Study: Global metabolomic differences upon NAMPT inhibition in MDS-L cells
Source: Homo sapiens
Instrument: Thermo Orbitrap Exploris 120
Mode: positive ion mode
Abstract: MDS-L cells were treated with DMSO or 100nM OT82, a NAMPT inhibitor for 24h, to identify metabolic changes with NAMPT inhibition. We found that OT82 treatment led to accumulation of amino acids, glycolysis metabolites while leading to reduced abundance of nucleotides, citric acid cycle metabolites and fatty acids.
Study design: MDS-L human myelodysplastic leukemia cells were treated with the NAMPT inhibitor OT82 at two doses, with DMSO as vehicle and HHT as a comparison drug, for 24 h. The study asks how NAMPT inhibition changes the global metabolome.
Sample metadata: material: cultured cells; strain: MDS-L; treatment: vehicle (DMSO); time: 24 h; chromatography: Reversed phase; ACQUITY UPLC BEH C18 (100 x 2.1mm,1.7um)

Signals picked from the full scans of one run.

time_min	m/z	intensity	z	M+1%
3.59	122.071	5.5e4	-	-
3.59	138.103	5.2e4	-	-
3.59	136.087	3.9e4	-	-
3.59	114.103	3.7e4	-	-
3.59	140.118	3.6e4	-	-
3.59	101.108	3.4e4	-	-
3.59	121.064	3.4e4	-	-
3.59	74.060	3.3e4	-	-
3.59	120.056	2.8e4	-	-
3.60	110.071	1.0e5	-	-
3.60	270.978	4.2e4	-	-
3.60	804.264	4.1e4	-	-
3.60	777.234	2.6e4	1	65
3.61	121.966	2.0e5	-	-
3.61	781.188	1.5e5	1	66
3.61	797.162	4.4e4	1	77
3.61	110.522	3.7e4	-	-
3.61	776.233	2.8e4	-	-
3.62	123.079	1.9e5	-	-
3.62	805.265	2.9e4	-	-
3.63	101.035	5.0e4	-	-
3.64	70.065	5.1e4	-	-
3.65	83.061	4.7e5	-	-
3.65	163.098	1.3e5	-	-
3.65	111.092	1.0e5	-	-
3.65	112.087	1.0e5	-	-
3.65	153.113	7.1e4	-	-
3.65	95.061	6.3e4	-	-
3.65	167.129	4.3e4	-	-
3.65	82.053	3.4e4	-	-
3.65	167.093	2.6e4	-	-
3.65	123.079	1.9e5	1	11
3.65	98.071	8.8e4	-	-
3.65	149.082	4.4e4	-	-
3.65	176.106	4.2e4	-	-
3.65	135.079	3.0e4	-	-
3.65	103.956	8.8e4	-	-
3.68	87.092	3.1e5	-	-
3.68	163.098	1.6e5	-	-
3.69	708.512	2.0e5	1	50
3.69	103.955	8.4e4	-	-
3.69	685.436	8.1e4	1	48
3.69	110.522	2.8e4	-	-
3.70	99.055	3.7e5	-	-
3.71	167.129	7.0e4	-	-
3.71	152.118	3.3e4	-	-
3.71	160.074	2.9e4	-	-
3.71	161.082	3.8e4	-	-
3.72	103.956	1.1e5	-	-
3.72	684.203	4.9e4	-	-
3.73	87.092	4.5e5	-	-
3.73	113.107	1.7e5	-	-
3.73	112.087	1.6e5	-	-
3.73	111.020	1.3e5	-	-
3.73	99.092	1.0e5	-	-
3.73	114.103	7.2e4	-	-
3.73	140.118	6.3e4	-	-
3.73	169.145	6.0e4	-	-
3.73	101.108	5.5e4	-	-
3.73	154.134	4.9e4	-	-
3.73	181.145	3.4e4	-	-
3.73	202.109	3.4e4	-	-
3.73	179.129	2.9e4	-	-
3.73	196.156	2.7e4	-	-
3.73	150.103	2.7e4	-	-
3.73	436.342	1.8e5	1	28
3.73	805.550	3.0e4	-	-
3.74	454.293	8.5e4	1	32
3.74	179.093	6.1e4	-	-
3.74	125.107	5.8e4	-	-
3.74	138.103	5.3e4	-	-
3.74	110.522	4.2e4	-	-
3.74	148.087	2.8e4	-	-
3.74	481.254	4.7e4	1	39
3.74	803.544	1.9e5	1	61
3.74	429.240	9.0e4	1	26
3.75	128.118	3.5e5	-	-
3.75	126.103	2.0e5	-	-
3.75	97.076	1.1e5	-	-
3.75	153.113	1.1e5	-	-
3.75	70.065	5.0e4	-	-
3.75	109.076	3.9e4	-	-
3.75	131.082	3.3e4	-	-
3.75	113.071	4.8e5	-	-
3.75	99.056	4.8e5	-	-
3.75	83.061	4.4e5	-	-
3.75	111.092	1.4e5	-	-
3.75	155.129	6.0e4	-	-
3.75	95.061	5.5e4	-	-
3.75	125.071	4.6e4	-	-
3.75	151.098	4.3e4	-	-
3.76	393.298	1.9e5	1	33
3.76	243.942	1.4e5	-	-
3.76	462.852	1.4e5	1	15
3.76	447.904	1.1e5	-	-
3.76	261.131	1.1e5	-	-
3.76	379.917	8.6e4	-	-
3.76	107.967	8.2e4	-	-
3.76	515.891	7.0e4	-	-
3.76	311.929	6.0e4	-	-
3.76	284.910	5.8e4	-	-
3.76	127.087	4.9e4	-	-
3.76	305.157	4.3e4	-	-
3.76	175.954	4.0e4	-	-
3.76	230.894	3.2e4	-	-
3.76	185.889	2.9e4	-	-
3.76	252.876	2.6e5	-	-
3.76	320.864	2.3e5	-	-
3.76	456.839	2.0e5	-	-
3.76	326.877	2.0e5	-	-
3.76	123.964	2.0e5	-	-
3.76	388.851	1.9e5	1	11
3.76	184.889	1.9e5	-	-
3.76	162.907	1.7e5	-	-
3.76	524.826	1.5e5	-	-
3.76	217.105	1.4e5	-	-
3.76	530.839	1.3e5	1	14
3.76	592.814	1.3e5	-	-
3.76	598.827	8.2e4	-	-
3.76	141.102	7.2e4	-	-
3.76	298.882	7.2e4	-	-
3.76	728.789	7.0e4	-	-
3.76	666.815	7.0e4	-	-
3.76	651.867	4.4e4	-	-
3.76	796.776	4.4e4	-	-
3.76	712.235	4.0e4	-	-
3.76	685.203	3.1e4	-	-
3.77	216.923	4.7e5	-	-
3.77	472.902	4.0e5	1	8
3.77	448.291	3.1e5	1	26
3.77	352.898	2.5e5	-	-
3.77	660.801	7.5e4	-	-
3.77	105.042	6.6e4	-	-
3.77	365.194	5.3e4	-	-
3.77	790.536	5.1e4	-	-
3.77	383.204	4.9e4	-	-
3.77	864.763	4.6e4	-	-
3.77	495.300	3.9e4	-	-
3.77	757.852	3.8e4	-	-
3.77	250.178	3.7e4	-	-
3.77	349.183	3.5e4	-	-
3.77	598.848	3.2e4	-	-
3.77	133.905	3.1e4	-	-
3.77	762.821	2.8e4	-	-
3.77	126.128	2.7e4	-	-
3.77	420.885	3.0e5	-	-
3.77	488.873	2.6e5	-	-
3.77	556.860	2.4e5	-	-
3.77	744.852	2.0e5	-	-
3.77	804.845	1.9e5	-	-
3.77	974.814	1.8e5	-	-
3.77	218.920	1.7e5	-	-
3.77	624.848	1.6e5	-	-
3.77	676.865	1.5e5	-	-
3.77	736.858	1.3e5	-	-
3.77	422.882	1.2e5	-	-
3.77	880.827	1.2e5	-	-
3.77	760.823	1.1e5	-	-
3.77	354.895	8.6e4	-	-
3.77	490.869	8.3e4	-	-
3.77	80.948	7.9e4	-	-
3.77	859.833	7.1e4	-	-
3.77	896.797	6.7e4	-	-
3.77	873.334	6.4e4	-	-
3.77	812.839	6.4e4	-	-
3.77	839.340	6.0e4	-	-
3.77	694.832	6.0e4	-	-
3.77	746.510	5.9e4	-	-
3.77	901.812	5.7e4	-	-
3.77	927.820	5.5e4	-	-
3.77	961.814	5.3e4	-	-
3.77	867.818	5.0e4	-	-
3.77	626.844	4.7e4	-	-
3.77	832.583	4.3e4	-	-
3.77	876.570	4.1e4	-	-
3.78	782.568	3.8e5	1	41
3.78	88.112	3.2e5	-	-
3.78	118.123	2.6e5	-	-
3.78	101.071	2.3e5	-	-
3.78	69.045	2.3e5	-	-
3.78	172.094	2.2e5	-	-
3.78	872.832	2.1e5	-	-
3.78	413.885	1.8e5	-	-
3.78	136.062	1.8e5	-	-
3.78	345.898	1.7e5	-	-
3.78	808.584	1.5e5	-	-
3.78	692.835	1.5e5	-	-
3.78	317.903	1.5e5	-	-
3.78	754.537	1.4e5	1	43
3.78	940.820	1.3e5	-	-
3.78	768.554	9.9e4	1	47
3.78	828.810	9.1e4	-	-
3.78	86.097	8.3e4	-	-
3.78	948.815	8.0e4	-	-
3.78	893.827	7.5e4	-	-
3.78	750.544	6.7e4	-	-
3.78	225.135	6.4e4	-	-
3.78	558.857	6.3e4	-	-
3.78	935.806	6.3e4	-	-
3.78	907.327	5.9e4	2	141
